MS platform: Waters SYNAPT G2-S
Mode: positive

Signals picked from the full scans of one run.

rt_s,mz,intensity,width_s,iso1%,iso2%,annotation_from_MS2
529,1021.469,3.5e3,21,-,-,
542,841.332,6.6e3,59,-,-,
542,953.371,6.5e3,99,-,-,
544,841.568,5.0e3,20,-,-,
546,841.505,4.2e3,111,-,-,
549,953.304,3.5e3,20,-,-,
551,841.273,4.1e3,70,-,-,
551,1021.254,3.3e3,26,-,-,
557,894.229,4.4e3,30,-,-,
559,1004.661,2.7e3,21,-,-,
561,893.794,3.1e3,23,-,-,
561,953.234,3.0e3,18,-,-,
563,841.446,6.3e3,68,-,-,
563,1021.544,4.3e3,32,-,-,
563,894.097,4.2e3,40,-,-,
563,842.081,3.1e3,13,-,-,
566,953.508,5.2e3,69,-,-,
566,893.660,2.8e3,15,-,-,
568,841.211,4.2e3,27,-,-,
568,860.941,3.7e3,30,-,-,
574,1021.613,3.5e3,48,-,-,
578,893.727,4.2e3,34,-,-,
583,893.782,4.5e3,12,-,-,
583,953.438,4.4e3,63,-,-,
586,893.847,4.1e3,39,-,-,
588,953.304,3.3e3,41,-,-,
588,841.563,3.1e3,20,-,-,
590,794.755,3.4e3,22,-,-,
593,1100.045,2.7e3,49,-,-,
603,953.645,2.5e3,14,-,-,
605,918.608,2.3e3,14,-,-,
609,893.792,2.9e3,22,-,-,
619,893.776,2.1e3,13,-,-,
642,976.837,1.6e3,12,-,-,
642,115.964,1.5e3,47,-,-,
646,332.331,1.9e4,10,26,-,C23H42N+
647,402.358,2.5e3,12,-,-,
655,865.258,1.1e3,5,-,-,
658,326.378,2.0e3,8,-,-,
660,186.186,9.9e2,10,-,-,
661,337.105,5.1e3,9,-,-,
661,583.324,1.5e3,101,-,-,
662,149.060,2.1e3,11,-,-,
667,526.314,1.4e3,92,-,-,
669,823.315,4.7e3,11,42,-,
669,839.288,4.5e3,12,47,-,
674,360.362,4.4e3,11,32,-,
674,341.305,2.5e3,156,-,-,
674,430.389,2.2e3,12,-,-,
683,565.313,1.0e3,51,-,-,
689,327.078,4.4e3,14,-,-,
692,243.884,1.5e3,79,-,-,
696,388.395,8.4e2,9,-,-,
697,155.047,9.2e2,9,-,-,
699,98.984,1.9e3,17,-,-,
699,275.110,8.7e2,21,-,-,
699,211.109,8.5e2,8,-,-,
701,235.169,2.0e3,21,-,-,
701,161.097,1.9e3,10,-,-,
701,249.185,1.1e3,16,-,-,
704,565.357,8.9e2,9,-,-,
706,105.070,8.4e2,23,-,-,
708,457.290,1.1e3,32,-,-,
710,381.110,1.9e3,15,-,-,
710,163.076,1.8e3,27,-,-,
710,892.539,1.8e3,21,72,21,
710,355.224,1.2e3,22,-,-,
710,936.567,9.9e2,18,-,-,
710,583.320,9.2e2,13,-,-,
710,832.506,8.3e2,20,-,-,
712,365.136,8.0e3,18,16,-,
712,848.515,3.6e3,11,40,-,
712,105.034,1.0e3,27,-,-,
714,325.212,2.6e3,33,19,-,
714,804.489,2.1e3,15,41,-,
714,388.211,9.7e2,15,-,-,
714,513.288,9.2e2,29,-,-,
714,760.462,8.6e2,17,-,-,
717,351.099,7.1e3,13,18,-,
717,395.206,3.8e3,21,26,-,
717,489.209,3.2e3,21,30,-,
717,299.162,3.0e3,11,-,-,
717,505.183,2.8e3,21,27,13,
717,421.233,2.7e3,13,16,-,
717,484.253,1.3e3,13,30,-,
719,335.125,1.8e4,13,20,-,
719,399.250,1.0e4,13,19,-,
719,149.023,6.0e3,21,-,-,
719,276.053,1.3e3,9,-,-,
719,437.206,1.2e3,11,-,-,
719,163.039,1.1e3,11,-,-,
719,91.054,1.1e3,13,-,-,
719,313.143,1.0e3,15,-,-,
719,444.331,9.7e2,11,-,-,
719,199.073,8.2e2,17,-,-,
721,512.286,2.2e3,31,-,-,
721,271.154,9.3e2,17,-,-,
723,368.424,2.3e3,11,-,-,
727,301.141,4.4e3,15,-,-,
730,273.185,1.8e3,15,-,-,
